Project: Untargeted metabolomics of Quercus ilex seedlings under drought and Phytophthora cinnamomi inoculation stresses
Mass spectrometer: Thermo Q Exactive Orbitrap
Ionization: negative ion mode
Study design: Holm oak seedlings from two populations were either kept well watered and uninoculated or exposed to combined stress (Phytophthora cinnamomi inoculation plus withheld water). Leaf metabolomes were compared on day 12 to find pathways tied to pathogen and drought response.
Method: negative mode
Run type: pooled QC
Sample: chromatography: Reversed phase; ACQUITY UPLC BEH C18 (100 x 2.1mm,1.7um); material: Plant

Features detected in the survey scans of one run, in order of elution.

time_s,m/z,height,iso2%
236,165.0191,1.8e6,-
236,114.9339,1.3e6,-
236,144.7899,1.2e6,-
236,290.0887,1.2e6,-
236,203.0712,1.2e6,-
236,635.0893,1.1e6,-
236,221.0817,1.1e6,-
236,205.0504,1.1e6,-
236,289.7579,1.0e6,-
236,159.0450,7.1e5,-
236,83.0137,7.1e5,-
236,101.9336,7.0e5,-
236,754.5941,6.5e5,-
236,286.6994,6.3e5,-
236,291.4738,6.1e5,-
236,161.0242,5.8e5,-
236,594.1343,5.7e5,-
236,72.5202,5.1e5,-
236,99.2667,4.8e5,-
236,693.1443,4.6e5,-
236,247.0610,4.5e5,-
236,922.1420,4.4e5,-
237,407.0073,5.0e6,-
237,385.0328,3.3e6,-
237,112.9874,3.0e6,-
237,123.0446,2.0e6,-
237,112.9896,1.7e6,-
237,290.0581,1.6e6,-
237,133.0141,1.6e6,-
237,149.0241,1.6e6,-
237,481.1347,1.5e6,-
237,632.0618,1.3e6,-
237,615.1279,1.2e6,-
237,301.1036,1.2e6,-
237,121.0291,1.1e6,-
237,179.0348,9.6e5,-
237,99.9256,6.6e5,-
237,118.9267,6.3e5,-
237,187.0399,6.3e5,-
237,150.0320,5.8e5,-
237,381.1760,5.4e5,-
237,645.1247,5.1e5,-
237,435.0927,5.1e5,-
237,175.0610,5.1e5,-
237,201.0556,4.5e5,-
237,463.0880,3.4e6,-
237,110.9757,3.2e6,-
237,465.1039,2.8e6,-
237,191.0197,2.3e6,-
237,891.1326,2.1e6,-
237,117.9286,2.0e6,-
237,115.9206,1.6e6,-
237,409.0303,1.4e6,-
237,203.0561,1.1e6,-
237,647.1382,8.9e5,-
237,197.0455,7.5e5,-
237,419.0298,7.0e5,-
237,311.0530,6.8e5,-
237,351.0718,5.6e5,-
237,150.0559,4.4e5,-
238,163.0397,3.5e6,-
238,451.1243,1.7e6,-
238,119.0501,1.3e6,-
238,333.0615,1.2e6,-
238,433.9935,8.5e5,-
238,849.2037,8.3e5,-
238,497.1293,4.8e5,-
238,96.9669,4.6e5,-
239,435.0698,4.0e6,-
239,345.1188,3.4e6,-
239,204.0301,2.5e6,-
239,405.0804,2.2e6,-
239,756.1068,1.4e6,-
239,451.1606,5.9e5,-
239,497.1669,5.3e5,-
240,425.1454,3.3e6,-
240,433.1352,7.8e5,-
241,78.9590,2.4e6,-
241,748.1093,2.4e6,-
241,584.1247,1.7e6,-
241,219.1237,1.5e6,-
241,194.9464,1.3e6,-
241,495.0780,1.2e6,-
241,183.0297,1.2e6,-
241,319.0855,8.9e5,-
241,728.6601,6.3e5,-
241,407.1922,6.3e5,-
241,307.1035,6.3e5,-
241,377.1816,4.7e5,-
241,529.1771,4.4e5,-
242,612.0756,4.4e6,-
242,633.0732,1.9e6,9
242,455.1560,8.7e5,-
242,659.1178,7.8e5,-
242,211.0612,1.2e6,-
242,371.1346,8.3e5,-
242,830.0971,8.2e5,-
242,389.1088,7.8e5,-
242,383.1193,5.9e5,-
242,583.1174,5.5e5,-
